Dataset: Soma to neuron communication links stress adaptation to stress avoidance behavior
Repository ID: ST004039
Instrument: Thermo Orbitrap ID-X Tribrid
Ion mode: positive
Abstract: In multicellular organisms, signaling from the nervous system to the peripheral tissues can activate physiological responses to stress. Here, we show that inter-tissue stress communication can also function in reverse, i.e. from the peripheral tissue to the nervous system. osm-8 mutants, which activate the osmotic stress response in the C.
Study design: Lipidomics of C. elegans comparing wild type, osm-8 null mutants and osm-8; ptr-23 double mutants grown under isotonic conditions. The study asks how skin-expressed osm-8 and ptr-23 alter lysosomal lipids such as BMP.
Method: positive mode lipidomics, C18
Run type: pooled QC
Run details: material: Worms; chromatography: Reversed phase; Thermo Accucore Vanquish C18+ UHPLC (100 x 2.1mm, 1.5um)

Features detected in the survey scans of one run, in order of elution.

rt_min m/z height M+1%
11.82 1388.1282 5.3e5 106
11.82 405.4455 5.0e5 32
11.82 732.5547 4.9e5 64
11.82 1421.1176 3.5e5 79
11.82 1443.1022 1.6e5 104
11.85 753.6575 1.2e6 42
11.85 1499.1746 4.3e5 -
11.85 753.5552 3.5e5 51
11.85 840.7177 3.2e5 50
11.85 753.6825 2.4e5 30
11.85 808.5447 1.8e5 -
11.85 753.5302 1.7e5 -
11.85 423.4562 1.7e5 -
11.87 830.5670 7.6e5 53
11.87 764.6045 4.1e5 76
11.87 854.7331 2.4e5 47
11.87 792.0911 1.8e5 67
11.90 753.6487 7.2e5 67
11.90 866.6379 5.8e5 51
11.90 754.6521 4.2e5 -
11.90 751.6012 3.7e5 -
11.90 810.6620 1.7e5 -
11.92 680.5247 1.0e6 48
11.95 1469.1291 2.8e5 78
11.97 630.5096 3.1e5 37
11.97 582.4729 2.5e5 -
12.00 728.5226 1.6e6 50
12.00 738.5045 2.3e5 48
12.00 807.5886 1.5e5 -
12.03 868.6535 1.7e6 65
12.03 810.6400 4.2e5 -
12.03 1432.0380 1.6e5 98
12.05 678.5068 1.8e6 45
12.05 1488.1000 4.3e5 104
12.08 1458.0532 3.3e5 99
12.08 810.5611 2.6e5 -
12.08 779.6274 1.6e5 40
12.10 880.6534 1.2e6 52
12.10 844.5822 1.2e6 57
12.10 1484.0687 7.0e5 76
12.10 822.5603 2.2e5 -
12.13 764.5200 4.6e5 42
12.13 1446.0535 3.1e5 81
12.15 780.5902 5.5e5 51
12.15 1476.1006 3.5e5 97
12.18 756.5497 3.6e5 45
12.18 792.6224 2.7e5 53
12.18 524.5039 2.6e5 23
12.20 766.5389 5.1e5 47
12.20 731.6064 2.9e5 47
12.20 301.1646 1.7e5 -
12.23 782.5694 3.8e5 -
12.23 352.2332 2.2e5 -
12.23 392.2645 2.0e5 -
12.23 432.2957 1.8e5 -
12.23 818.5674 1.6e5 -
12.23 330.2276 1.6e5 -
12.25 436.3423 6.5e5 26
12.25 364.2331 3.6e5 15
12.25 350.2175 3.5e5 -
12.25 334.2225 3.2e5 -
12.25 404.2644 3.2e5 -
12.25 466.4620 3.0e5 29
12.25 408.2593 3.0e5 -
12.25 448.2906 2.8e5 26
12.25 413.2662 2.7e5 28
12.25 464.2855 2.1e5 -
12.25 388.2695 2.1e5 22
12.25 418.2801 1.8e5 -
12.25 596.5403 1.8e5 -
12.25 462.3063 1.8e5 -
12.25 434.2749 1.7e5 -
12.25 422.2750 1.5e5 -
12.28 768.5516 7.9e5 45
12.28 804.6227 5.0e5 45
12.28 806.5688 3.4e5 50
12.28 1492.1269 1.6e5 78
12.30 834.6008 1.2e6 53
12.30 738.5041 2.0e5 56
12.33 832.6446 4.5e5 -
12.33 795.0669 2.1e5 -
12.35 1488.0999 1.8e6 88
12.35 1476.1009 4.6e5 101
12.35 773.6244 4.1e5 -
12.35 772.6577 3.2e5 30
12.35 889.7004 1.9e5 -
12.38 773.5414 7.3e5 20
12.38 859.6889 4.4e5 54
12.38 1169.3642 3.9e5 131
12.38 785.0814 1.9e5 -
12.40 783.5759 6.0e5 120
12.40 772.5246 3.9e5 63
12.40 772.6704 1.6e5 -
12.43 730.5380 7.0e5 51
12.43 873.7064 2.7e5 70
12.43 810.5422 2.3e5 58
12.43 1407.1009 2.3e5 104
12.43 465.4665 1.6e5 -
12.46 658.5985 6.8e5 37
12.46 635.5221 3.7e5 41
12.46 668.6183 3.3e5 47
12.46 613.5402 3.2e5 37
12.46 656.5827 2.4e5 42
12.46 876.5698 1.7e5 46
12.46 405.4453 1.7e5 -
12.48 678.5074 1.9e5 -
12.51 656.5250 1.7e6 48
12.51 736.5280 1.2e6 49
12.51 796.5842 8.1e5 -
12.51 762.5421 1.8e5 51
12.51 684.5560 1.6e5 38
12.51 768.5894 1.6e5 70
12.53 792.5535 9.8e5 48
12.53 808.5847 6.0e5 52
12.53 682.5401 3.2e5 43
12.53 644.5462 3.1e5 35
12.53 396.4199 2.8e5 -
12.58 785.5881 1.7e6 26
12.58 842.6373 1.9e5 47
12.61 734.5696 1.7e6 44
12.61 788.5198 6.8e5 55
12.61 1000.5638 3.2e5 66
12.63 711.5666 6.6e5 43
12.63 766.5840 1.9e5 -
12.63 1041.5904 1.9e5 92
12.63 1028.5949 1.9e5 64
12.66 618.5094 9.9e5 43
12.66 759.6346 5.4e5 56
12.66 497.5294 4.1e5 32
12.66 731.6063 3.5e5 47
12.66 781.6163 2.8e5 46
12.66 461.5082 2.5e5 42
12.66 804.6924 2.1e5 -
12.66 629.5714 1.9e5 -
12.66 776.6606 1.8e5 69
12.68 818.6382 2.1e5 61
12.71 880.6537 1.5e6 51
12.71 782.5659 4.2e5 -
12.71 822.5600 1.9e5 -
12.71 822.5494 1.9e5 49
12.73 844.5824 1.6e6 54
12.76 704.5227 1.6e6 41
12.79 763.6325 3.1e5 52
12.79 790.5359 2.6e5 43
12.81 360.2382 2.7e5 -
12.81 432.2957 2.3e5 -
12.81 858.5978 1.5e5 -
12.84 364.2331 4.6e5 -
12.84 300.1806 2.0e5 -
12.86 816.6223 4.2e5 49
12.86 848.6162 3.2e5 50
12.86 833.6033 2.4e5 -
12.86 724.5277 2.1e5 44
12.86 803.6274 1.6e5 -
12.89 832.5827 4.3e5 39
12.89 868.6537 3.1e5 66
12.89 807.5874 1.6e5 -
12.91 752.5202 4.9e5 52
12.91 1460.0695 4.3e5 99
12.91 288.2534 2.7e5 -
12.91 388.2695 2.2e5 -
12.91 1422.0538 2.1e5 77
12.91 450.2698 1.7e5 -
12.94 646.5983 1.1e6 40
12.94 497.5294 1.0e6 32
12.94 651.5537 7.9e5 35
12.94 346.2225 5.0e5 -
12.94 629.5716 4.7e5 48
12.94 406.2437 4.6e5 23
12.94 674.6298 4.6e5 52
12.94 461.5082 4.5e5 41
12.94 390.2488 4.0e5 -
12.94 770.6056 4.0e5 55
12.94 420.2593 3.9e5 -
12.94 334.2226 3.4e5 -
12.94 352.2331 2.9e5 -
12.94 392.2645 2.7e5 -
12.94 1034.7980 2.5e5 57
12.94 316.2119 2.3e5 -
12.94 348.2382 2.3e5 -
12.94 478.3012 1.9e5 -
12.94 418.2800 1.9e5 -
12.94 388.2332 1.9e5 -
12.94 462.2699 1.8e5 -
12.94 476.2854 1.8e5 -
12.94 290.1963 1.7e5 -
12.94 416.2644 1.7e5 -
12.94 672.6141 1.6e5 -
12.94 406.2800 1.5e5 -
12.96 754.5383 1.3e6 50
12.96 436.3422 8.0e5 32
12.96 362.2175 7.5e5 -
12.96 318.1912 6.0e5 18
12.96 408.2593 4.1e5 -
12.96 350.2175 4.0e5 -
12.96 404.2644 3.5e5 23
12.96 448.2906 3.4e5 24
12.96 413.2663 3.0e5 30
12.96 782.6048 3.0e5 44
12.96 332.2069 2.6e5 -
